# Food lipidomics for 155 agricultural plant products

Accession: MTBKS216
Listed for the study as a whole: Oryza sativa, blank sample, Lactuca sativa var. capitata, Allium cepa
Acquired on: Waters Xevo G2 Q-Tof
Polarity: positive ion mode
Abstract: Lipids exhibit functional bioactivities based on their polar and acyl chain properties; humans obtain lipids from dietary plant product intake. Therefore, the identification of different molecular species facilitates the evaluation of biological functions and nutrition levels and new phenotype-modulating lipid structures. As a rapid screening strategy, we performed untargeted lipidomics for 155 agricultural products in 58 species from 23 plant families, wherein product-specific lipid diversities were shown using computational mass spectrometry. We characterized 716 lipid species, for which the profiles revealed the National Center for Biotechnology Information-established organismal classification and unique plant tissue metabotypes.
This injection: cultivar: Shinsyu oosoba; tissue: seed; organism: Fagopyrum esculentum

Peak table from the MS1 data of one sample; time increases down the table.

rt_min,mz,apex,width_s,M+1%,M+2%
1.03,244.1571,1.1e3,2,-,-
1.03,272.1518,6.2e2,6,-,-
1.04,267.1540,7.0e2,2,-,-
1.04,223.1296,6.9e2,7,-,-
1.04,201.1178,9.8e2,4,-,-
1.04,271.1504,7.9e2,3,-,-
1.04,183.1386,6.1e2,6,-,-
1.04,139.1141,6.1e2,7,-,-
1.04,218.1374,6.0e2,3,-,-
1.04,185.0825,6.0e2,9,-,-
1.05,294.2045,1.4e3,7,-,-
1.05,197.1180,9.8e2,7,-,-
1.05,171.1465,9.5e2,2,-,-
1.05,271.1932,6.8e2,5,-,-
1.05,318.1888,6.0e2,2,-,-
1.05,187.1235,6.5e2,3,-,-
1.05,225.1903,6.2e2,8,-,-
1.06,269.1760,9.2e2,5,-,-
1.06,269.1436,8.0e2,3,-,-
1.06,311.2969,6.7e2,5,-,-
1.06,153.1257,6.2e2,4,-,-
1.06,137.0953,7.5e2,3,-,-
1.06,157.1238,7.2e2,1,-,-
1.07,225.1144,1.4e3,4,-,-
1.07,227.1994,7.8e2,2,-,-
1.07,153.0928,9.6e2,11,-,-
1.07,190.9572,9.4e2,2,-,-
1.08,181.1227,6.2e2,4,-,-
1.08,179.1080,9.5e2,4,-,-
1.08,237.1517,7.1e2,5,-,-
1.08,255.1236,6.6e2,2,-,-
1.08,181.0925,6.0e2,2,-,-
1.08,288.1818,1.2e3,7,-,-
1.08,169.1302,6.2e2,2,-,-
1.09,255.1596,1.4e3,16,-,-
1.09,253.1454,8.9e2,4,-,-
1.09,227.2030,1.2e3,4,-,-
1.09,146.9846,1.0e3,3,-,-
1.09,213.1492,9.1e2,6,-,-
1.09,141.0912,8.5e2,2,-,-
1.09,229.1074,7.3e2,3,-,-
1.10,165.0956,7.0e2,1,-,-
1.10,269.2462,1.7e3,5,-,-
1.10,155.1075,1.4e3,18,-,-
1.11,167.1081,1.4e3,11,-,-
1.11,188.9635,1.2e3,3,-,-
1.11,199.1697,9.6e2,4,-,-
1.11,251.1650,6.0e2,3,-,-
1.11,171.1024,1.0e3,9,-,-
1.11,185.1171,1.0e3,4,-,-
1.11,225.1100,9.2e2,2,-,-
1.11,127.0776,8.8e2,2,-,-
1.11,187.0989,8.6e2,7,-,-
1.11,137.0977,8.4e2,20,-,-
1.11,197.1568,7.0e2,3,-,-
1.12,223.1372,7.1e2,3,-,-
1.12,201.1126,9.2e2,6,-,-
1.12,269.1370,8.0e2,4,-,-
1.12,391.2816,8.0e2,6,-,-
1.12,300.1771,6.6e2,2,-,-
1.12,182.1936,6.4e2,2,-,-
1.12,228.1950,1.5e3,2,-,-
1.12,167.0675,8.7e2,1,-,-
1.12,239.1640,6.5e2,1,-,-
1.13,262.1648,1.1e3,5,-,-
1.13,187.0950,7.6e2,2,-,-
1.13,267.1644,6.8e2,3,-,-
1.13,119.0897,1.4e3,1,-,-
1.14,115.0757,1.4e3,2,-,-
1.14,269.1721,7.6e2,4,-,-
1.14,283.1499,6.9e2,3,-,-
1.15,185.0841,6.6e2,4,-,-
1.15,237.1466,6.5e2,2,-,-
1.15,239.1299,1.2e3,5,-,-
1.15,151.0998,7.6e2,6,-,-
1.15,199.0979,7.1e2,8,-,-
1.15,260.1514,1.3e3,6,-,-
1.15,190.9572,1.2e3,2,-,-
1.15,129.0985,9.9e2,2,-,-
1.15,195.1428,7.8e2,3,-,-
1.15,181.1236,6.6e2,4,-,-
1.16,316.1729,7.9e2,1,-,-
1.16,241.1443,7.8e2,5,-,-
1.16,171.1380,6.9e2,2,-,-
1.16,187.0996,6.7e2,4,-,-
1.16,255.1952,9.1e2,2,-,-
1.16,146.9785,8.6e2,2,-,-
1.16,195.1037,8.4e2,3,-,-
1.16,311.2952,8.1e2,4,-,-
1.16,184.1073,6.8e2,2,-,-
1.17,201.1149,1.3e3,2,-,-
1.17,170.1330,1.3e3,3,-,-
1.17,245.1400,1.2e3,5,-,-
1.17,244.1577,7.9e2,5,-,-
1.17,243.1239,7.6e2,8,-,-
1.17,297.2394,7.0e2,1,-,-
1.17,228.1978,1.8e3,17,-,-
1.17,318.1914,1.1e3,4,-,-
1.17,253.1458,1.0e3,5,-,-
1.17,159.1040,8.9e2,1,-,-
